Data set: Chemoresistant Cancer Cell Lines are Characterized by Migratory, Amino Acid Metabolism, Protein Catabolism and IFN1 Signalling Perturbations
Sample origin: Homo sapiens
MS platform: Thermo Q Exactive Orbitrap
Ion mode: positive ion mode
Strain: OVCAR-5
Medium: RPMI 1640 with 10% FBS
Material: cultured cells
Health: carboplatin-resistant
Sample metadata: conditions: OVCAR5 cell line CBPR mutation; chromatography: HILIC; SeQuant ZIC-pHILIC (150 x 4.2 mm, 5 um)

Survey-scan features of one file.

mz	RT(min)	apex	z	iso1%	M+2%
144.9613	0.15	3.7e6	-	-	-
145.0018	1.02	3.9e6	-	-	-
105.9537	2.83	1.1e7	-	-	-
838.5582	2.99	5.2e6	1	48	-
792.5741	2.99	4.6e6	1	50	20
492.3237	3.01	7.3e6	1	30	-
788.5424	3.04	3.8e6	1	54	-
880.5894	3.06	5.7e6	1	51	29
934.6403	3.07	3.8e6	1	68	24
1194.8194	3.09	1.0e7	1	89	37
663.4534	3.12	3.5e7	1	59	17
490.3444	3.12	6.8e6	1	32	-
586.5403	3.12	6.0e6	-	-	-
351.2891	3.12	4.1e6	-	-	-
680.4785	3.13	1.3e8	1	48	12
473.3186	3.13	5.2e6	1	37	-
391.2842	3.15	1.1e8	1	27	-
750.4061	3.15	9.1e7	1	48	56
709.3771	3.15	1.3e7	1	38	57
386.3264	3.15	8.8e6	1	22	-
742.6368	3.16	2.2e7	1	48	12
149.0231	3.16	1.3e7	1	11	-
403.2325	3.16	6.5e6	1	22	-
741.6396	3.16	6.0e6	-	-	-
614.5714	3.16	3.9e6	-	-	-
620.4366	3.19	1.1e7	1	38	-
688.5204	3.19	5.9e6	1	41	-
810.5987	3.19	4.9e6	-	-	-
752.5046	3.19	4.5e6	1	43	-
647.4592	3.19	3.7e6	1	57	-
576.4107	3.21	1.2e7	-	-	-
226.1802	3.21	3.8e6	-	-	-
808.5834	3.22	6.0e6	-	-	-
776.5733	3.22	4.7e6	1	59	-
730.5370	3.24	1.3e7	1	44	-
532.3849	3.24	1.1e7	1	38	8
644.4944	3.24	7.6e6	1	35	11
708.4884	3.24	7.0e6	-	-	-
355.3682	3.24	4.9e6	1	27	-
341.3045	3.24	4.1e6	1	23	-
